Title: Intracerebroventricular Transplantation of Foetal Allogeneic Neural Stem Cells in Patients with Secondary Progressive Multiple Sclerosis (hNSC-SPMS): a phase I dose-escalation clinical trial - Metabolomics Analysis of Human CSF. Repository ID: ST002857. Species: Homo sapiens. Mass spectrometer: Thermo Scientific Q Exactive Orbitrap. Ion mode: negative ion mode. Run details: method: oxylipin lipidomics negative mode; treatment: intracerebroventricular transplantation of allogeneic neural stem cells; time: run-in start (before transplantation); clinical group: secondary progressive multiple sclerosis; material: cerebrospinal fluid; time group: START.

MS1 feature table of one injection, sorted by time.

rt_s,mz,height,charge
38,272.9292,3.0e5,-
38,708.5920,3.0e5,-
38,602.7036,3.0e5,-
38,266.8641,2.6e5,-
38,644.6428,2.4e5,-
38,334.8516,2.3e5,-
38,342.9135,2.2e5,-
38,754.5253,2.2e5,-
38,120.9536,2.2e5,-
38,292.8529,1.9e5,-
38,594.6720,1.8e5,-
38,766.5518,1.8e5,-
38,398.8751,1.7e5,-
38,400.8720,1.6e5,-
38,604.6540,1.6e5,-
38,164.9085,1.6e5,-
38,516.7895,1.5e5,-
38,302.8468,1.5e5,-
38,388.9222,1.5e5,-
38,352.7736,1.5e5,-
38,624.6745,1.5e5,-
38,214.9700,1.5e5,-
38,762.5576,1.4e5,-
38,574.7488,1.4e5,-
38,458.8312,1.1e5,-
38,526.8183,9.3e4,-
39,294.8036,3.0e5,-
39,704.5990,2.7e5,-
39,596.6223,2.5e5,-
39,264.8671,2.2e5,-
39,350.8114,2.1e5,-
39,388.8464,2.0e5,-
39,264.9274,2.0e5,-
39,538.6634,1.9e5,-
39,633.5934,1.9e5,-
39,764.5539,1.9e5,-
39,478.7073,1.8e5,-
39,322.8257,1.7e5,-
39,598.6200,1.4e5,-
39,586.6418,1.4e5,-
39,682.6320,1.3e5,-
39,622.6784,1.3e5,-
39,268.8612,1.2e5,-
39,304.8328,1.2e5,-
39,758.5172,1.1e5,-
39,632.7069,1.1e5,-
39,526.6841,3.0e5,-
39,642.6010,2.8e5,-
39,408.7700,2.5e5,-
39,756.5229,2.5e5,-
39,594.6252,2.2e5,-
39,468.7254,2.1e5,-
39,536.6663,2.1e5,-
39,506.7603,1.9e5,-
39,480.7045,1.7e5,-
39,257.0755,1.7e5,-
39,224.8648,1.6e5,-
39,652.6298,1.6e5,-
39,296.8009,1.5e5,-
39,606.6513,1.5e5,-
39,326.8199,1.4e5,-
39,540.6600,1.3e5,-
39,504.8398,1.2e5,-
39,392.8405,1.2e5,-
39,350.7766,1.2e5,-
39,324.8229,2.7e5,-
39,292.8068,2.4e5,-
39,634.6134,2.3e5,-
39,599.5995,2.2e5,-
39,700.5593,2.2e5,-
39,681.5244,1.9e5,-
39,176.0087,1.6e5,-
39,604.6140,1.6e5,-
39,352.7624,1.2e5,-
39,658.5565,3.0e5,1
39,154.0611,2.6e5,-
39,252.9012,2.3e5,-
39,254.8380,2.3e5,-
39,657.5589,1.9e5,-
39,770.4602,1.8e5,-
39,410.7210,1.7e5,-
39,711.5006,1.5e5,-
39,377.0855,1.4e5,-
39,730.5624,1.2e5,-
40,595.5835,2.8e5,-
40,670.6846,2.7e5,-
40,634.5693,2.3e5,-
40,518.6524,2.3e5,-
40,692.5276,2.1e5,-
40,254.8985,2.1e5,-
40,590.5892,2.1e5,-
40,249.0134,1.5e5,-
40,308.0988,1.5e5,-
40,598.6004,1.1e5,-
40,653.5426,3.0e5,-
40,400.7382,2.3e5,-
40,644.5532,2.2e5,-
40,748.4907,2.2e5,-
40,269.2611,2.0e5,-
40,592.5855,1.7e5,-
40,771.4571,1.6e5,-
40,656.5369,1.6e5,-
40,582.5996,1.6e5,-
40,392.7066,1.5e5,-
40,704.5111,1.5e5,-
40,565.6054,1.3e5,-
40,612.7249,3.0e5,-
40,624.5630,2.8e5,-
40,530.6313,2.5e5,-
40,596.5822,2.2e5,-
40,614.7222,1.9e5,-
40,763.4465,1.9e5,-
40,312.7970,1.5e5,-
40,597.5578,1.5e5,-
40,503.6311,1.4e5,-
40,600.5975,1.4e5,-
41,625.5614,3.1e5,1
41,288.7693,3.1e5,-
41,795.4211,3.0e5,-
41,256.8353,2.9e5,-
41,262.9762,2.5e5,-
41,340.7365,2.5e5,-
41,556.7632,2.4e5,-
41,582.5564,2.3e5,-
41,629.5776,2.3e5,-
41,682.5222,2.2e5,-
41,645.5324,1.9e5,-
41,657.5137,1.8e5,-
41,587.5736,1.8e5,-
41,412.7179,1.5e5,-
41,662.5280,1.4e5,-
41,601.5965,1.3e5,-
41,652.5445,3.0e5,-
41,514.6137,2.9e5,-
41,456.6545,2.5e5,-
41,464.6418,2.5e5,-
41,638.5181,2.4e5,-
41,108.9006,2.4e5,-
41,706.4840,2.4e5,-
41,112.9218,2.4e5,-
41,683.5206,2.3e5,-
41,708.4813,2.3e5,-
41,707.4851,2.3e5,-
41,651.5469,2.1e5,-
41,222.9987,2.0e5,-
41,732.5567,1.9e5,-
41,674.5991,1.8e5,-
41,575.1064,1.8e5,-
41,702.5113,1.7e5,-
41,244.8092,1.7e5,-
41,258.8325,1.6e5,-
41,244.8695,1.3e5,-
41,642.5561,1.3e5,-
41,646.5524,1.3e5,-
41,654.5172,1.2e5,-
41,788.4325,3.0e5,-
41,304.7651,2.9e5,-
41,627.5358,2.6e5,-
41,646.5278,2.6e5,-
41,594.5851,2.6e5,-
41,628.5373,2.3e5,-
41,404.6863,2.2e5,-
41,306.7624,2.1e5,-
41,769.4625,2.1e5,-
41,472.6732,2.1e5,-
41,185.9807,2.0e5,-
41,655.5166,2.0e5,-
41,741.4809,2.0e5,-
41,423.0740,1.9e5,-
41,248.8034,1.9e5,-
41,346.7276,1.9e5,-
41,316.7911,1.8e5,-
41,698.4740,1.7e5,-
41,648.1292,1.7e5,-
41,728.6440,1.7e5,-
41,226.8158,1.7e5,-
41,599.5555,1.6e5,-
41,658.5120,1.6e5,-
41,719.1496,1.5e5,-
41,660.5309,1.3e5,-
41,224.8188,1.3e5,-
41,703.5753,1.3e5,-
42,624.5839,2.7e5,-
42,314.7942,2.7e5,-
42,632.5287,2.6e5,-
42,380.8904,2.5e5,-
42,622.5661,2.5e5,-
42,767.4391,2.4e5,-
42,201.0341,2.3e5,-
42,616.6430,2.3e5,-
42,656.5146,2.2e5,-
42,593.5865,2.0e5,-
42,655.5393,2.0e5,-
42,508.7575,1.9e5,-
42,144.9537,1.9e5,-
42,598.5565,1.9e5,-
42,466.6817,1.7e5,-
42,336.8349,1.7e5,-
42,629.5327,1.4e5,-
42,653.5194,1.4e5,-
42,144.9662,1.4e5,-
42,494.7347,1.4e5,-
42,368.8612,1.3e5,-
42,554.6907,2.8e5,-
42,390.8436,2.8e5,-
42,556.6875,2.8e5,-
42,246.8062,2.7e5,-
42,696.4766,2.4e5,-
42,672.5146,2.3e5,-
42,194.9724,2.3e5,-
42,672.6813,2.3e5,-
42,186.9407,2.3e5,-
42,612.6488,2.0e5,-
42,742.4523,1.9e5,-
42,690.4853,1.8e5,-
42,248.9782,1.7e5,-
42,672.6039,1.6e5,-
42,187.0371,1.4e5,-
42,279.0390,2.8e5,-
42,160.9977,2.8e5,-
42,275.0540,2.2e5,-
42,684.4949,2.2e5,1
42,173.0083,2.0e5,-
42,219.0449,2.0e5,-
42,367.1051,1.9e5,-
42,624.6752,1.8e5,-
42,187.9902,1.7e5,-
42,163.0239,1.7e5,-
42,786.6011,1.4e5,-
42,709.4807,1.3e5,-
42,561.5897,1.3e5,-
42,624.7366,1.2e5,-
43,197.0216,2.3e5,-
43,146.0641,2.3e5,-
43,115.0388,2.1e5,-
43,195.0504,2.0e5,-
43,272.9292,1.9e5,-
43,303.0833,1.8e5,-
43,436.7759,1.7e5,-
43,224.9794,1.7e5,-
43,247.0438,1.5e5,-
43,480.7050,1.3e5,-
43,448.8019,1.7e5,-
43,118.0496,1.7e5,-
43,214.7019,1.4e5,-
43,218.9339,1.2e5,-
43,516.7894,1.0e5,-
43,416.8019,1.8e5,-
43,706.5950,1.7e5,-
43,132.0555,1.6e5,-
43,149.0444,1.5e5,-
43,175.0135,1.5e5,-
43,658.6656,1.5e5,-
43,136.0505,1.2e5,-
43,176.8999,1.1e5,-
43,123.0551,1.0e5,-
44,238.9314,2.9e5,-
44,482.7924,2.6e5,-
44,598.7097,2.5e5,-
44,540.7512,2.4e5,-
44,600.7070,2.0e5,-
44,480.7953,1.9e5,-
44,364.8778,1.6e5,-
44,340.9166,1.6e5,-
44,542.7486,1.6e5,-
44,213.0488,1.5e5,-
44,538.7537,1.5e5,-
44,424.8343,1.5e5,-
44,148.0506,1.4e5,-
44,656.6683,1.4e5,-
44,226.9656,1.3e5,-
44,704.5998,1.2e5,-
44,294.8149,1.1e5,-
44,386.9253,1.1e5,-
44,120.0554,2.4e5,-
44,215.3620,2.0e5,-
44,151.0601,1.2e5,-
44,134.0348,1.2e5,-
44,422.8365,1.1e5,-
44,325.1252,9.0e4,-
44,151.0251,1.5e5,-
44,201.0340,1.4e5,-
44,214.7057,1.2e5,-
44,115.9194,1.2e5,-
44,207.0504,1.1e5,-
44,130.9430,1.0e5,-
44,164.9264,9.6e4,-
45,125.0344,8.6e4,-
45,752.4384,8.2e4,-
45,791.4648,9.8e4,-
45,632.5276,9.2e4,-
45,787.4707,7.8e4,-
45,302.7680,6.4e4,-
45,156.8945,1.8e5,-
45,238.8916,7.0e4,-
45,598.5558,5.4e4,-
45,622.7394,4.9e4,-
46,180.0658,1.3e5,-
46,355.8925,6.0e4,-
46,341.8947,2.1e5,-
46,168.8353,2.1e5,-
46,339.8976,2.0e5,-
46,172.8292,1.7e5,-
46,135.8936,1.4e5,-
46,267.9443,7.6e4,-
46,343.8917,6.9e4,-
46,174.8280,6.9e4,-
46,132.8990,5.5e4,-
46,174.8601,4.1e4,-
46,137.8907,3.9e4,-
47,255.8221,2.4e5,-
47,257.8191,2.4e5,-
47,255.8398,2.4e5,-
47,253.8428,2.2e5,-
47,219.8451,1.1e5,-
47,217.8655,9.7e4,-
47,306.7623,9.0e4,-
47,257.8369,8.7e4,-
47,259.8162,8.0e4,-
47,180.8587,7.3e4,-
47,226.9961,7.3e4,-
47,564.7812,6.6e4,-
47,219.8626,6.0e4,-
47,178.8580,5.5e4,-
47,243.9309,4.5e4,-
47,220.9830,4.3e4,-
47,672.4884,3.8e4,-
47,166.8346,1.2e5,-
47,438.6567,7.7e4,-
47,252.9514,7.5e4,-
47,612.5328,6.8e4,-
47,436.6598,6.2e4,-
47,440.6544,6.1e4,-
47,398.6949,5.5e4,-
47,380.6982,5.4e4,-
47,250.9472,5.4e4,-
47,642.6911,5.4e4,-
47,614.5303,5.3e4,-
47,552.5768,5.0e4,-
47,159.8442,5.0e4,-
47,364.7206,4.8e4,-
47,670.4917,4.8e4,-
47,616.5271,3.9e4,-
47,262.7841,2.8e5,-
47,264.7811,2.3e5,-
47,308.0988,2.1e5,-
47,260.7870,2.0e5,-
47,322.7398,8.9e4,-
47,525.7084,8.6e4,-
47,523.7113,7.1e4,-
47,496.6151,6.9e4,-
47,324.7366,6.8e4,-
47,556.5712,6.7e4,-
47,318.7456,6.6e4,-
47,350.7766,6.5e4,-
47,378.7011,5.5e4,-
47,226.8159,5.3e4,-
47,259.0224,4.8e4,-
47,480.6384,4.4e4,-
47,202.8277,4.2e4,-
47,354.7705,4.1e4,-
47,494.6183,4.0e4,-
47,482.6355,3.8e4,-
48,232.9881,1.3e5,-
48,320.7427,1.1e5,-
48,154.8678,8.0e4,-
48,154.9177,8.0e4,-
48,527.7050,7.3e4,-
48,118.9256,7.2e4,-
48,114.9328,6.8e4,-
48,404.6863,6.8e4,-
48,199.5078,6.2e4,-
48,583.6672,6.0e4,-
48,465.7528,5.7e4,-
48,308.9057,4.6e4,-
48,290.0883,4.4e4,-
48,310.9028,4.4e4,-
48,204.8247,4.0e4,-
48,188.8470,3.9e4,-
48,259.8951,3.7e4,-
48,176.8580,3.6e4,-
48,340.7119,3.5e4,-
48,187.0718,3.4e4,-
48,186.9773,3.4e4,-
48,117.9274,2.3e5,-
48,250.9543,2.0e5,-
48,197.5151,1.3e5,-
48,176.8357,1.1e5,-
48,195.5225,1.1e5,-
48,157.8620,9.0e4,-
48,274.1046,9.0e4,-
48,174.8864,9.0e4,-
48,136.9998,8.9e4,-
48,169.8333,8.6e4,-
48,397.8221,7.9e4,-
48,266.7785,7.4e4,-
48,644.6887,6.1e4,-
48,171.8305,5.4e4,-
48,177.8590,5.1e4,-
48,241.0118,5.0e4,-
